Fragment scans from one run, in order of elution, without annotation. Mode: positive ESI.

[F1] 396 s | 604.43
# mz | intensity
349.28 | 14
375.17 | 100
376.22 | 10
459.09 | 10
469.24 | 20
483.36 | 25
523.23 | 11
559.31 | 14
560.43 | 9
561.31 | 23
573.40 | 9
585.36 | 27
586.32 | 17
587.22 | 13

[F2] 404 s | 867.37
# mz | intensity
551.36 | 18
591.36 | 21
639.29 | 100
640.37 | 22
679.28 | 73
723.43 | 16
779.48 | 34
807.37 | 28
825.24 | 28
826.05 | 18
835.43 | 20
837.62 | 18
849.37 | 58
867.72 | 58

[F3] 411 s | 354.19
# mz | intensity
241.26 | 22
272.63 | 40
280.13 | 28
283.08 | 23
307.24 | 23
308.28 | 24
309.29 | 54
310.22 | 41
325.12 | 39
326.08 | 35
334.71 | 24
335.49 | 61
336.16 | 100
342.76 | 25

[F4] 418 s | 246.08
# mz | intensity
84.95 | 5
86.00 | 4
129.02 | 6
132.99 | 2
147.06 | 3
170.91 | 2
175.05 | 2
200.08 | 3
202.09 | 3
214.14 | 3
227.19 | 100
228.11 | 27
229.12 | 10

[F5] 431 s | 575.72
# mz | intensity
298.40 | 36
375.21 | 69
393.31 | 17
455.29 | 100
459.19 | 14
487.26 | 14
495.39 | 15
502.44 | 23
503.49 | 18
514.99 | 32
531.10 | 30
533.38 | 30
557.27 | 60
558.37 | 15

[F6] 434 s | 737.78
# mz | intensity
507.30 | 30
508.30 | 47
551.35 | 32
603.30 | 27
617.28 | 33
635.27 | 57
652.75 | 42
663.37 | 29
677.33 | 68
693.23 | 41
707.16 | 34
719.43 | 100
720.41 | 35
737.45 | 35

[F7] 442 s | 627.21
# mz | intensity
438.29 | 13
492.31 | 15
537.12 | 15
539.22 | 23
554.47 | 16
566.65 | 36
582.39 | 18
583.40 | 20
591.32 | 100
592.37 | 15
594.33 | 20
608.35 | 62
609.38 | 59
610.30 | 15

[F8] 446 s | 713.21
# mz | intensity
417.30 | 12
459.44 | 16
579.18 | 14
627.69 | 17
628.56 | 26
636.55 | 14
653.02 | 21
654.88 | 38
656.26 | 100
657.32 | 18
668.56 | 17
669.78 | 13
680.39 | 47
694.84 | 29

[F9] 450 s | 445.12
# mz | intensity
215.06 | 12
256.33 | 19
341.15 | 12
371.07 | 8
385.01 | 12
388.03 | 11
398.11 | 9
399.13 | 13
401.18 | 13
409.25 | 9
413.36 | 10
426.26 | 30
427.18 | 48
428.88 | 100

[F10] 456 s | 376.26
# mz | intensity
194.08 | 4
209.11 | 22
219.10 | 3
275.17 | 5
292.37 | 17
293.17 | 88
302.13 | 100
309.17 | 3
358.22 | 41

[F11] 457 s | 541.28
# mz | intensity
256.23 | 82
270.32 | 9
274.30 | 3
281.16 | 4
283.27 | 13
284.30 | 19
297.20 | 3
311.25 | 100
480.93 | 4
482.30 | 2
503.25 | 5
504.25 | 5
522.41 | 7
523.32 | 6

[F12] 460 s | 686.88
# mz | intensity
419.17 | 19
600.35 | 45
601.18 | 19
602.14 | 30
614.71 | 19
620.97 | 19
626.80 | 51
628.97 | 27
643.44 | 69
644.78 | 35
649.90 | 20
656.60 | 39
668.38 | 76
669.39 | 100

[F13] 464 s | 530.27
# mz | intensity
367.04 | 27
410.02 | 48
411.19 | 38
415.05 | 100
445.03 | 27
456.41 | 26
469.45 | 28
470.14 | 55
471.27 | 26
501.49 | 29
511.30 | 71
512.28 | 61
513.22 | 33
530.66 | 31

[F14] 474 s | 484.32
# mz | intensity
195.07 | 27
200.20 | 38
228.21 | 35
256.28 | 41
270.37 | 23
283.29 | 56
311.38 | 100
329.23 | 57
343.07 | 84
440.71 | 24
451.25 | 23
453.41 | 24
465.75 | 44
466.47 | 88

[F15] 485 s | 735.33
# mz | intensity
419.25 | 13
463.24 | 13
507.29 | 100
508.28 | 10
547.25 | 24
565.39 | 7
591.33 | 8
615.51 | 6
647.47 | 10
691.45 | 7
693.58 | 6
703.36 | 7
717.43 | 13
735.53 | 26

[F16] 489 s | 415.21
# mz | intensity
301.05 | 8
329.16 | 10
330.95 | 14
331.89 | 9
349.04 | 28
357.08 | 29
358.97 | 9
360.12 | 11
373.98 | 15
381.36 | 7
385.18 | 9
390.19 | 7
398.81 | 100
400.11 | 18

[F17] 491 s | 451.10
# mz | intensity
268.34 | 13
303.17 | 38
317.11 | 27
330.89 | 17
366.05 | 22
382.98 | 21
390.92 | 100
393.24 | 16
395.21 | 15
407.23 | 12
419.27 | 26
432.15 | 15
433.10 | 42
434.30 | 16

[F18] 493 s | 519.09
# mz | intensity
349.14 | 5
380.37 | 16
433.03 | 5
445.62 | 13
446.38 | 100
450.92 | 15
459.13 | 18
460.71 | 5
472.72 | 7
475.24 | 6
487.33 | 8
500.61 | 18
501.32 | 14
518.86 | 19

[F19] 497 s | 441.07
# mz | intensity
226.17 | 100
227.23 | 13
241.13 | 75
242.28 | 8
244.22 | 46
245.12 | 5
304.14 | 11
305.15 | 16
306.19 | 19
315.27 | 5
380.47 | 4
381.32 | 13
422.31 | 6
423.22 | 8

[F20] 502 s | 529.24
# mz | intensity
231.09 | 18
347.13 | 54
348.03 | 37
349.12 | 83
365.30 | 46
366.31 | 45
367.20 | 59
461.08 | 31
467.09 | 19
468.11 | 46
469.13 | 92
483.07 | 22
510.38 | 53
511.24 | 100

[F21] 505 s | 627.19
# mz | intensity
438.31 | 20
492.10 | 15
514.26 | 17
539.29 | 27
554.22 | 16
566.29 | 14
567.11 | 23
568.51 | 14
569.38 | 16
582.25 | 18
590.83 | 34
591.47 | 100
608.24 | 46
609.09 | 67

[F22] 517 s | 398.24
# mz | intensity
119.92 | 23
210.11 | 25
226.27 | 19
244.25 | 20
254.05 | 18
315.08 | 50
331.09 | 29
352.24 | 52
370.09 | 24
379.21 | 22
380.18 | 100
381.14 | 31
382.19 | 58
383.27 | 73

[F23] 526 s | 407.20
# mz | intensity
213.19 | 13
245.11 | 13
305.11 | 17
306.94 | 14
331.13 | 38
333.03 | 17
347.15 | 12
349.15 | 100
361.11 | 32
375.27 | 26
377.06 | 11
379.19 | 12
389.12 | 59
406.98 | 12

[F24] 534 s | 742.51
# mz | intensity
459.27 | 100
460.33 | 12
463.23 | 17
601.17 | 7
641.27 | 21
642.36 | 6
653.39 | 11
655.48 | 11
682.04 | 10
709.26 | 6
711.90 | 9
723.55 | 24
724.49 | 16
742.51 | 6

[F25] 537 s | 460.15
# mz | intensity
177.01 | 37
309.14 | 50
331.19 | 24
371.27 | 32
382.27 | 30
399.21 | 41
400.21 | 100
414.00 | 24
415.16 | 68
417.12 | 24
441.20 | 74
442.24 | 74
443.32 | 27
450.31 | 26

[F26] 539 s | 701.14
# mz | intensity
393.14 | 9
419.19 | 100
547.50 | 8
613.43 | 10
640.25 | 8
640.94 | 8
656.23 | 10
657.34 | 12
658.57 | 10
664.86 | 9
670.89 | 10
682.55 | 22
683.20 | 11
683.85 | 8

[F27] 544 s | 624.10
# mz | intensity
502.94 | 20
507.25 | 23
539.01 | 21
563.08 | 37
563.96 | 26
565.18 | 28
579.38 | 34
580.61 | 19
591.31 | 100
592.43 | 28
593.43 | 19
605.21 | 54
605.97 | 19
606.57 | 44

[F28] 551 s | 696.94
# mz | intensity
418.29 | 22
507.24 | 22
508.36 | 78
611.24 | 19
612.13 | 27
636.09 | 28
637.10 | 46
638.50 | 38
652.27 | 24
653.45 | 27
654.89 | 26
660.93 | 20
678.28 | 46
679.09 | 100

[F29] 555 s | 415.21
# mz | intensity
261.31 | 9
270.18 | 12
296.19 | 14
303.22 | 10
326.89 | 15
328.77 | 31
348.98 | 15
356.87 | 14
371.24 | 10
385.37 | 10
389.21 | 12
398.77 | 100
399.96 | 22
403.18 | 9

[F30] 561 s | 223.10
# mz | intensity
124.99 | 19
135.00 | 8
153.01 | 17
164.90 | 35
166.04 | 9
167.02 | 11
177.07 | 54
178.76 | 13
191.05 | 12
195.05 | 25
204.94 | 56
206.96 | 100
208.21 | 12
208.92 | 12

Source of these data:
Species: Aspergillus flavus + Ralstonia solanacearum
Mass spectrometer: LTQ FT
Preparation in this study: Cultures grown alone or side-by-side on agar medium; extracted with butanol or ACN:H2O (one with DMF:H2O:TFA); LTQ FT mass spectrometry.
Study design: Interactions between the fungus Aspergillus flavus and two Ralstonia solanacearum strains, grown alone or side-by-side on medium, were profiled by mass spectrometry. The design compares co-cultures with monocultures and medium controls under two extraction solvents.
Strain: K60-1
Extract: butanol
Treatment: co-culture side-by-side
Data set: Peanut Pathogen Interactions
Keywords: Peanuts, Interactions
